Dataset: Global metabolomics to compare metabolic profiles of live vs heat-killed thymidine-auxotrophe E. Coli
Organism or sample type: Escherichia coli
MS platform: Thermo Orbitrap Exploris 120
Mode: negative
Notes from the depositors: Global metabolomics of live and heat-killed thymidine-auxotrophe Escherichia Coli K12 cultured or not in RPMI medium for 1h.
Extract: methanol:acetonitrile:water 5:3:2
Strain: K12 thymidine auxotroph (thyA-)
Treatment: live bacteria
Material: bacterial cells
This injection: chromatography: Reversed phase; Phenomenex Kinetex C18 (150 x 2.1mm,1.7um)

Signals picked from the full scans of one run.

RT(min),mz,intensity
2.72,91.816,1.6e5
2.72,727.632,1.6e5
2.72,481.302,1.3e5
2.72,298.156,9.9e4
2.72,456.281,7.3e4
2.73,365.241,2.1e5
2.73,467.232,1.7e5
2.73,650.305,1.7e5
2.73,582.403,1.4e5
2.73,166.994,1.0e5
2.73,65.372,8.6e4
2.73,677.449,7.6e4
2.73,488.271,2.9e5
2.73,422.150,1.7e5
2.73,721.612,1.6e5
2.73,97.328,1.5e5
2.73,481.115,1.5e5
2.73,734.435,1.4e5
2.73,652.518,1.1e5
2.73,457.275,1.1e5
2.73,368.249,9.8e4
2.74,83.025,4.8e5
2.74,509.386,4.5e5
2.74,509.384,3.6e5
2.74,389.326,3.4e5
2.74,504.211,3.4e5
2.74,591.333,2.6e5
2.74,723.619,2.3e5
2.74,575.248,1.7e5
2.74,675.480,1.7e5
2.74,749.634,1.5e5
2.74,460.258,1.5e5
2.74,82.070,1.4e5
2.74,597.447,1.4e5
2.74,72.993,1.2e5
2.74,823.646,1.2e5
2.74,160.911,1.2e5
2.74,792.573,1.1e5
2.74,755.547,1.0e5
2.74,127.841,9.8e4
2.74,185.075,7.2e4
2.74,727.592,2.6e5
2.74,509.330,2.1e5
2.74,721.572,1.6e5
2.74,454.273,1.5e5
2.74,375.070,1.4e5
2.74,525.357,1.2e5
2.74,110.899,1.2e5
2.74,81.847,1.1e5
2.74,706.584,1.1e5
2.74,793.577,1.0e5
2.74,156.945,8.8e4
2.74,704.594,8.7e4
2.74,81.624,7.8e4
2.75,681.544,6.7e5
2.75,261.985,1.2e5
2.75,110.811,1.1e5
2.75,714.427,1.0e5
2.75,730.602,5.2e5
2.75,169.834,3.8e5
2.75,91.317,3.8e5
2.75,278.054,2.1e5
2.75,351.231,2.1e5
2.75,518.281,1.7e5
2.75,728.524,1.5e5
2.75,429.245,1.4e5
2.75,127.897,1.3e5
2.75,351.069,1.2e5
2.75,743.543,1.2e5
2.75,726.629,1.0e5
2.75,725.284,9.0e4
2.76,702.508,4.9e5
2.76,65.260,3.9e5
2.76,716.523,2.8e5
2.76,389.296,2.5e5
2.76,796.586,2.1e5
2.76,666.318,2.1e5
2.76,293.180,1.9e5
2.76,677.511,1.8e5
2.76,822.649,1.7e5
2.76,596.453,1.7e5
2.76,746.452,1.7e5
2.76,791.403,1.6e5
2.76,657.457,1.6e5
2.76,835.581,1.4e5
2.76,719.565,1.3e5
2.76,145.027,1.0e5
2.76,199.007,9.6e4
2.76,425.071,7.7e4
2.76,99.926,1.5e5
2.76,571.513,1.2e5
2.76,526.378,1.1e5
2.76,722.615,1.1e5
2.76,569.368,9.5e4
2.77,366.252,9.3e4
2.77,178.067,8.4e4
2.77,794.580,1.9e5
2.77,109.016,9.6e4
2.77,227.202,8.4e4
2.78,377.086,3.6e5
2.78,377.300,3.0e5
2.78,127.341,1.8e5
2.78,798.591,1.4e5
2.78,298.156,1.4e5
2.78,755.654,2.0e5
2.78,97.328,1.5e5
2.78,149.994,1.3e5
2.78,611.329,1.1e5
2.78,65.372,6.0e4
2.78,365.289,1.9e5
2.78,396.297,1.2e5
2.78,72.993,9.9e4
2.78,732.546,7.9e4
2.78,281.129,7.1e4
2.79,70.946,1.1e5
2.79,572.113,9.1e4
2.79,489.265,8.8e4
2.79,413.231,1.4e5
2.79,457.275,1.3e5
2.79,754.550,1.2e5
2.79,727.496,1.1e5
2.79,503.227,8.4e4
2.79,91.567,7.4e4
2.80,573.109,1.4e5
2.80,136.863,1.4e5
2.80,770.626,1.2e5
2.80,365.302,1.0e5
2.80,72.607,1.0e5
2.80,703.597,1.8e5
2.80,631.365,8.5e4
2.80,421.156,7.6e4
2.81,791.461,6.0e5
2.81,833.428,3.3e5
2.81,509.342,2.5e5
2.81,500.253,1.1e5
2.81,519.240,1.1e5
2.81,134.897,2.6e5
2.81,771.518,1.8e5
2.81,127.341,1.7e5
2.81,513.303,1.7e5
2.81,183.377,1.5e5
2.81,256.236,1.3e5
2.81,669.298,1.2e5
2.81,807.436,1.1e5
2.81,769.624,8.5e4
2.81,509.400,8.4e4
2.82,199.007,7.4e4
2.82,241.217,4.4e5
2.82,571.513,1.7e5
2.82,382.263,1.0e5
2.82,561.357,1.6e5
2.82,547.235,1.6e5
2.82,91.567,7.3e4
2.83,126.905,1.5e5
2.83,794.462,9.9e4
2.83,717.528,8.9e4
2.83,509.330,1.5e5
2.83,97.328,1.2e5
2.83,489.265,1.0e5
2.83,115.004,9.6e4
2.83,827.566,9.3e4
2.83,137.024,7.9e4
2.84,127.341,1.8e5
2.84,523.341,1.4e5
2.84,91.816,1.4e5
2.84,136.026,1.1e5
2.84,91.567,8.3e4
2.84,84.391,7.4e4
2.84,338.237,1.1e5
2.84,366.222,7.2e4
2.85,727.632,1.6e5
2.85,591.343,1.5e5
2.85,734.436,1.5e5
2.85,83.025,1.3e5
2.85,381.241,1.5e5
2.85,683.550,1.4e5
2.85,149.995,1.2e5
2.85,519.240,9.2e4
2.85,168.989,9.2e4
2.86,112.986,6.8e5
2.86,365.284,3.6e5
2.86,289.070,2.3e5
2.86,108.902,1.8e5
2.86,703.599,1.8e5
2.86,340.203,1.7e5
2.86,171.832,1.6e5
2.86,677.587,1.6e5
2.86,506.208,1.3e5
2.86,309.174,1.2e5
2.86,365.298,8.8e4
2.86,91.317,3.5e5
2.86,447.244,2.6e5
2.86,677.512,1.8e5
2.86,721.572,1.2e5
2.86,366.252,1.2e5
2.86,546.240,1.0e5
2.86,82.972,9.6e4
2.86,569.368,9.5e4
2.86,631.365,9.5e4
2.86,299.045,9.2e4
